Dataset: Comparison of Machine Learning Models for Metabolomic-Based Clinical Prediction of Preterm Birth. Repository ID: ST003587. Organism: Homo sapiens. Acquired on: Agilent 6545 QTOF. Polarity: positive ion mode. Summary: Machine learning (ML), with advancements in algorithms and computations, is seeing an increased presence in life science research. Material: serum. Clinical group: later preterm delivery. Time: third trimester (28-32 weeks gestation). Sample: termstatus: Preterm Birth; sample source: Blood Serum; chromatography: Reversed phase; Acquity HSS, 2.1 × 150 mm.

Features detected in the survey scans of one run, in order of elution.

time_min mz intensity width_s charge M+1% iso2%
0.09 107.966 3.0e2 4 - - -
0.09 188.918 2.7e2 4 - - -
0.11 193.930 3.3e2 4 - - -
0.11 108.988 3.2e2 4 - - -
0.12 104.008 3.2e2 9 - - -
0.16 89.009 2.9e2 7 - - -
0.19 107.966 3.5e2 12 - - -
0.20 188.919 2.9e2 2 - - -
0.21 134.118 3.5e2 7 - - -
0.22 193.930 2.8e2 4 - - -
0.25 135.946 3.3e2 11 - - -
0.26 182.961 3.3e2 7 - - -
0.27 69.495 4.3e2 14 - - -
0.27 108.988 3.1e2 5 - - -
0.27 223.987 3.0e2 8 - - -
0.28 132.004 2.7e2 3 - - -
0.30 67.996 3.0e2 3 - - -
0.31 89.009 2.9e2 3 - - -
0.32 146.980 3.2e2 7 - - -
0.35 73.945 2.5e2 3 - - -
0.36 193.931 2.7e2 5 - - -
0.37 188.919 2.9e2 4 - - -
0.38 104.008 3.6e2 2 - - -
0.39 173.988 3.0e2 2 - - -
0.40 89.009 3.0e2 7 - - -
0.40 70.513 2.8e2 3 - - -
0.40 182.961 2.7e2 3 - - -
0.41 69.495 4.5e2 19 - - -
0.44 110.008 4.5e2 29 - - -
0.46 219.898 4.2e2 23 - - -
0.46 107.966 3.5e2 6 - - -
0.46 194.117 3.3e2 3 - - -
0.49 173.988 2.6e2 3 - - -
0.52 188.918 2.7e2 5 - - -
0.53 67.996 4.1e2 5 - - -
0.58 143.959 3.7e2 18 - - -
0.62 67.996 2.9e2 7 - - -
0.64 70.513 3.8e2 3 - - -
0.67 108.987 2.7e2 4 - - -
0.69 69.495 4.2e2 6 - - -
0.69 107.966 2.9e2 4 - - -
0.69 122.019 2.9e2 14 - - -
0.70 117.935 2.6e2 3 - - -
0.73 89.009 3.1e2 7 - - -
0.74 177.007 5.1e2 43 - - -
0.75 74.032 6.6e2 3 - - -
0.75 126.999 5.9e2 2 - - -
0.75 74.531 5.2e2 2 - - -
0.75 63.003 4.5e2 15 - - -
0.75 128.019 1.0e3 4 - - -
0.75 149.953 6.8e2 3 - - -
0.75 188.918 4.1e2 4 - - -
0.75 105.002 3.3e2 3 - - -
0.76 151.950 3.8e2 2 - - -
0.76 123.092 3.3e2 4 - - -
0.76 157.083 8.2e2 28 - - -
0.78 291.155 9.1e2 2 - - -
0.78 471.216 5.4e2 1 - - -
0.78 152.947 2.8e2 1 - - -
0.79 220.934 1.1e3 2 - - -
0.79 288.921 1.1e3 2 - - -
0.79 304.893 5.7e2 2 - - -
0.79 356.908 4.6e2 2 - - -
0.79 243.940 4.6e2 3 - - -
0.79 272.944 3.4e2 1 - - -
0.79 424.895 3.1e2 3 - - -
0.80 189.160 1.0e3 4 - - -
0.80 156.077 6.0e2 5 - - -
0.80 540.888 5.5e2 3 - - -
0.80 489.102 6.9e2 3 - - -
0.80 327.051 4.8e2 2 - - -
0.80 156.042 4.0e2 3 - - -
0.81 159.967 3.7e2 3 - - -
0.81 472.900 3.6e2 3 - - -
0.81 421.115 3.5e2 2 - - -
0.81 287.070 5.8e2 4 - - -
0.81 355.056 4.3e2 3 - - -
0.81 177.061 3.6e2 2 - - -
0.81 170.092 3.2e2 3 - - -
0.82 353.129 1.0e3 3 - - -
0.83 669.369 3.6e2 2 - - -
0.83 600.880 8.1e2 4 - - -
0.83 710.847 5.5e2 3 - - -
0.83 608.873 5.4e2 4 - - -
0.83 771.348 3.5e2 2 - - -
0.84 174.938 8.9e2 4 - - -
0.84 940.815 7.8e2 3 - - -
0.84 676.857 7.1e2 4 - - -
0.84 990.783 3.5e2 2 - - -
0.84 106.951 6.2e2 5 - - -
0.84 786.822 5.2e2 3 - - -
0.84 812.829 4.5e2 3 - - -
0.84 642.861 4.5e2 2 - - -
0.84 880.818 4.4e2 4 - - -
0.84 189.134 3.7e2 1 - - -
0.84 244.924 3.6e2 3 - - -
0.84 846.821 3.5e2 2 - - -
0.84 805.344 3.2e2 2 - - -
0.84 839.336 2.9e2 1 - - -
0.85 514.873 9.4e2 3 - - -
0.85 310.912 9.3e2 4 - - -
0.85 872.828 8.8e2 3 - - -
0.85 718.835 7.5e2 3 - - -
0.85 744.845 6.2e2 4 - - -
0.85 778.835 4.7e2 3 - - -
0.85 948.805 3.7e2 3 - - -
0.85 454.202 1.1e3 2 - - -
0.85 650.848 8.7e2 3 - - -
0.85 582.861 7.7e2 4 - - -
0.85 364.053 6.1e2 3 - - -
0.85 704.864 2.6e2 2 - - -
0.86 854.808 5.0e2 3 - - -
0.86 552.040 4.1e2 2 - - -
0.86 327.014 3.7e2 1 - - -
0.87 760.821 1.0e3 1 - - -
0.87 269.993 6.9e2 2 - - -
0.87 150.013 3.9e2 1 - - -
0.88 134.019 1.1e3 2 - - -
0.88 232.896 8.1e2 1 - - -
0.88 284.909 7.1e2 1 - - -
0.88 164.029 7.0e2 2 - - -
0.88 137.070 6.2e2 2 - - -
0.89 203.150 7.6e2 2 - - -
0.89 82.945 7.4e2 4 - - -
0.89 96.922 5.8e2 3 - - -
0.90 318.969 1.0e3 5 - - -
0.90 198.862 9.9e2 4 - - -
0.90 258.817 7.5e2 3 - - -
0.90 372.736 6.5e2 3 - - -
0.90 370.740 3.7e2 2 - - -
0.90 150.112 5.2e2 5 - - -
0.90 430.695 5.2e2 2 - - -
0.91 231.145 1.1e3 5 - - -
0.91 376.928 6.1e2 4 - - -
0.91 200.859 3.8e2 3 - - -
0.91 492.844 2.8e2 2 - - -
0.91 249.155 1.1e3 4 - - -
0.91 196.865 9.7e2 4 - - -
0.91 314.778 6.2e2 3 - - -
0.92 320.966 5.9e2 5 - - -
0.93 263.008 4.9e2 6 - - -
0.93 338.050 1.1e3 4 - - -
0.93 160.035 1.1e3 3 - - -
0.93 214.129 5.5e2 5 - - -
0.93 340.047 3.6e2 3 - - -
0.94 231.043 2.7e2 2 - - -
0.94 137.070 2.4e2 2 - - -
0.94 168.076 4.0e2 5 - - -
0.95 304.099 8.2e2 6 - - -
0.95 365.202 7.4e2 5 - - -
0.95 245.074 4.8e2 9 - - -
0.95 237.051 3.6e2 2 - - -
0.95 332.095 2.6e2 2 - - -
0.96 169.058 9.7e2 8 - - -
0.96 337.170 8.5e2 5 - - -
0.96 176.128 8.1e2 5 - - -
0.96 129.066 7.0e2 9 - - -
0.96 322.087 4.1e2 2 - - -
0.96 176.102 4.1e2 3 - - -
0.96 216.975 3.6e2 3 - - -
0.96 100.112 7.5e2 6 - - -
0.96 288.105 6.6e2 5 - - -
0.96 260.073 3.8e2 4 - - -
0.96 276.118 3.3e2 6 - - -
0.97 239.100 6.6e2 4 - - -
0.97 260.112 6.6e2 7 - - -
0.97 202.082 6.5e2 7 - - -
0.97 134.118 6.3e2 9 - - -
0.97 142.047 5.7e2 4 - - -
0.97 159.063 5.4e2 10 - - -
0.97 148.060 4.6e2 8 - - -
0.97 104.071 4.6e2 12 - - -
0.97 238.118 4.6e2 6 - - -
0.97 188.128 1.0e3 6 - - -
0.97 93.055 5.8e2 10 - - -
0.97 217.154 5.8e2 3 - - -
0.97 134.081 2.9e2 2 - - -
0.97 190.143 2.7e2 2 - - -
0.98 266.123 6.3e2 7 - - -
0.98 285.179 4.1e2 3 - - -
0.98 461.248 3.7e2 2 - - -
0.99 306.151 9.0e2 3 - - -
0.99 234.169 7.4e2 3 - - -
0.99 182.079 6.6e2 4 - - -
0.99 212.090 5.4e2 3 - - -
0.99 218.175 4.9e2 4 - - -
0.99 210.074 4.2e2 6 - - -
0.99 249.094 3.4e2 4 - - -
0.99 177.088 2.6e2 2 - - -
0.99 299.196 9.5e2 5 - - -
0.99 90.055 8.9e2 9 - - -
0.99 157.097 4.4e2 3 - - -
0.99 230.063 3.9e2 3 - - -
1.00 311.195 1.0e3 3 - - -
1.00 204.123 7.9e2 4 - - -
1.00 102.055 6.5e2 9 - - -
1.00 238.080 6.4e2 3 - - -
1.00 247.079 6.3e2 7 - - -
1.00 119.016 4.5e2 11 - - -
1.00 154.084 3.8e2 2 - - -
1.00 211.108 3.6e2 2 - - -
1.00 172.133 3.5e2 2 - - -
1.00 215.139 3.4e2 5 - - -
1.00 245.150 3.4e2 2 - - -
1.00 198.113 3.1e2 2 - - -
1.00 172.096 1.1e3 7 - - -
1.00 113.107 9.2e2 3 - - -
1.00 219.084 8.7e2 7 - - -
1.00 211.068 4.4e2 5 - - -
1.01 231.084 8.4e2 6 - - -
1.01 146.092 7.5e2 5 - - -
1.01 152.070 5.9e2 6 - - -
1.01 176.092 5.0e2 5 - - -
1.01 232.118 3.5e2 4 - - -
1.01 139.051 3.2e2 4 - - -
1.01 227.102 3.0e2 2 - - -
1.01 246.067 2.8e2 3 - - -
1.01 240.084 2.7e2 2 - - -
1.01 234.096 5.7e2 7 - - -
1.02 131.089 6.9e2 8 - - -
1.02 146.081 4.4e2 7 - - -
1.02 162.076 3.5e2 6 - - -
1.02 248.080 3.0e2 4 - - -
1.02 136.062 3.4e2 3 - - -
1.03 134.027 6.2e2 7 - - -
1.03 216.122 4.1e2 6 - - -
1.03 186.149 3.5e2 3 - - -
1.04 213.123 7.8e2 5 - - -
1.04 173.042 3.9e2 7 - - -
1.05 123.092 5.5e2 11 - - -
1.07 218.103 6.7e2 8 - - -
1.07 127.047 6.3e2 8 - - -
1.08 224.936 5.6e2 7 - - -
1.09 140.031 9.9e2 7 - - -
1.09 347.041 4.1e2 6 - - -
1.09 226.934 3.4e2 4 - - -
1.09 174.954 3.0e2 2 - - -
1.10 100.076 8.3e2 7 - - -
1.10 166.978 5.7e2 8 - - -
1.10 133.926 5.1e2 11 - - -
1.10 116.963 3.4e2 4 - - -
1.11 182.951 1.1e3 9 - - -
1.11 223.049 1.0e3 9 - - -
1.11 172.956 8.8e2 9 - - -
1.11 81.009 8.5e2 8 - - -
1.11 202.060 7.4e2 8 - - -
1.11 149.046 6.5e2 7 - - -
1.11 120.014 4.0e2 6 - - -
1.11 95.504 3.6e2 5 - - -
1.11 156.538 3.1e2 2 - - -
1.11 98.984 8.6e2 13 - - -
1.11 184.949 4.7e2 8 - - -
1.12 85.498 1.1e3 8 - - -
1.12 94.017 6.3e2 6 - - -
1.12 108.914 3.1e2 6 - - -
1.12 104.039 8.8e2 6 - - -
1.12 172.040 4.5e2 7 - - -
1.13 147.031 5.8e2 7 - - -
1.13 286.044 5.8e2 6 - - -
1.13 77.513 5.6e2 7 - - -
1.15 244.994 5.6e2 4 - - -
1.15 132.987 5.0e2 4 - - -
1.15 95.006 3.6e2 3 - - -
1.15 88.017 3.4e2 3 - - -
1.15 146.974 5.6e2 8 - - -
1.15 155.030 3.5e2 6 - - -
1.16 87.019 6.1e2 7 - - -
1.16 136.047 5.9e2 3 - - -
1.16 228.978 3.4e2 2 - - -
1.16 248.080 3.2e2 3 - - -
1.16 163.018 3.0e2 3 - - -
1.17 112.991 8.7e2 8 - - -
1.17 943.988 3.9e2 20 - - -
1.17 114.966 3.4e2 4 - - -
1.17 193.997 1.1e3 7 - - -
1.17 157.083 1.0e3 6 - - -
1.17 137.019 6.3e2 7 - - -
1.17 161.029 3.7e2 5 - - -
1.18 191.972 1.1e3 6 - - -
1.18 280.091 4.8e2 2 - - -
1.18 129.958 4.1e2 5 - - -
1.18 265.023 2.8e2 4 - - -
1.18 162.050 5.5e2 3 - - -
1.18 78.997 5.4e2 5 - - -
1.18 106.943 3.4e2 3 - - -
1.19 230.063 5.0e2 2 - - -
1.19 178.010 4.7e2 6 - - -
1.19 99.003 3.7e2 3 - - -
1.19 80.993 3.2e2 3 - - -
1.20 208.094 8.6e2 5 - - -
1.20 289.020 4.2e2 3 - - -
1.20 194.619 3.9e2 1 - - -
1.20 91.505 3.4e2 3 - - -
1.20 56.964 2.6e2 3 - - -
1.20 219.084 9.8e2 2 - - -
1.20 186.074 8.9e2 4 - - -
1.20 111.020 8.1e2 7 - - -
1.20 313.080 6.1e2 10 - - -
1.21 110.975 7.4e2 7 - - -
1.21 333.046 6.4e2 7 - - -
1.21 235.998 6.4e2 6 - - -
1.21 196.042 5.7e2 5 - - -
1.21 207.044 4.4e2 5 - - -
1.21 282.119 4.2e2 2 - - -
1.21 391.076 3.4e2 1 - - -
1.21 267.059 2.7e2 2 - - -
1.21 247.078 1.0e3 6 - - -
1.21 176.091 8.9e2 3 - - -
1.21 287.650 8.7e2 3 - - -
1.21 130.526 7.5e2 9 - - -
1.21 148.097 6.9e2 5 - - -
1.21 303.031 6.3e2 3 - - -
1.21 199.108 5.2e2 4 - - -
1.21 268.960 5.2e2 2 - - -
1.21 315.001 5.1e2 3 - - -
1.21 131.089 4.9e2 3 - - -
1.21 205.067 4.8e2 4 - - -
1.21 323.194 4.6e2 3 - - -
1.21 234.133 4.4e2 3 - - -
1.21 324.102 3.9e2 3 - - -
1.22 214.107 1.0e3 3 - - -
1.22 297.180 9.9e2 4 - - -
1.22 184.095 9.6e2 3 - - -
1.22 128.070 9.3e2 4 - - -
1.22 172.040 9.2e2 5 - - -
1.22 246.206 8.9e2 3 - - -
1.22 143.032 8.9e2 6 - - -
1.22 473.247 8.6e2 3 - - -
1.22 149.011 8.5e2 2 - - -
1.22 216.123 8.3e2 3 - - -
1.22 273.094 8.0e2 7 - - -
1.22 190.052 7.9e2 3 - - -
1.22 152.031 7.9e2 3 - - -
1.22 244.125 7.8e2 3 - - -
1.22 102.055 7.1e2 3 - - -
1.22 159.063 7.1e2 6 - - -
1.22 114.531 7.1e2 5 - - -
1.22 200.164 6.8e2 4 - - -
1.22 233.033 6.8e2 4 - - -
1.22 196.096 6.7e2 3 - - -
1.22 123.116 6.6e2 4 - - -
1.22 285.180 6.2e2 2 - - -
1.22 224.128 6.1e2 3 - - -
1.22 205.029 5.9e2 4 - - -
1.22 145.021 5.8e2 5 - - -
1.22 218.138 5.6e2 3 - - -
1.22 226.108 5.5e2 2 - - -
1.22 124.076 5.5e2 4 - - -
1.22 184.058 5.3e2 4 - - -
1.22 113.034 4.8e2 2 - - -
1.22 310.147 4.5e2 2 - - -
1.22 214.002 4.4e2 3 - - -
1.22 113.000 4.4e2 4 - - -
1.22 188.092 4.4e2 2 - - -
1.22 227.139 3.8e2 2 - - -
1.22 322.186 3.2e2 2 - - -
1.22 198.112 1.1e3 3 - - -
1.22 156.102 1.1e3 3 - - -
1.22 160.098 1.1e3 3 - - -
1.22 230.139 1.0e3 3 - - -
1.22 140.041 9.6e2 6 - - -
1.22 218.174 8.4e2 4 - - -
1.22 204.063 8.2e2 3 - - -
1.22 217.103 8.0e2 5 - - -
1.22 204.123 7.7e2 3 - - -
1.22 258.133 7.6e2 3 - - -
1.22 215.139 7.4e2 3 - - -
1.22 365.141 7.3e2 6 - - -
1.22 224.089 7.2e2 6 - - -
1.22 242.139 7.1e2 3 - - -
1.22 203.139 7.1e2 5 - - -
1.22 225.123 6.8e2 2 - - -
1.22 363.226 6.6e2 6 - - -
1.22 125.071 6.3e2 3 - - -
1.22 326.122 6.2e2 3 - - -
1.22 318.079 6.2e2 5 - - -
1.22 172.132 6.1e2 3 - - -
1.22 260.079 5.6e2 4 - - -
1.22 297.013 5.6e2 3 - - -
1.22 192.068 5.4e2 2 - - -
1.22 154.085 5.2e2 4 - - -
1.22 102.127 5.2e2 2 - - -
1.22 191.020 5.0e2 3 - - -
1.22 166.086 4.9e2 4 - - -
1.22 218.103 4.8e2 5 - - -
1.22 138.091 4.8e2 3 - - -
1.22 124.087 4.6e2 3 - - -
1.22 84.044 4.6e2 3 - - -
1.22 200.128 4.6e2 3 - - -
1.22 260.043 4.4e2 3 - - -
1.22 160.133 4.3e2 2 - - -
1.22 110.059 4.2e2 3 - - -
1.22 298.177 4.2e2 2 - - -
1.22 231.142 4.2e2 1 - - -
1.22 185.165 4.1e2 4 - - -
1.22 318.118 4.0e2 2 - - -
1.22 194.117 3.5e2 1 - - -
1.22 259.130 3.4e2 1 - - -
1.22 380.253 3.3e2 3 - - -
1.22 287.195 3.2e2 2 - - -
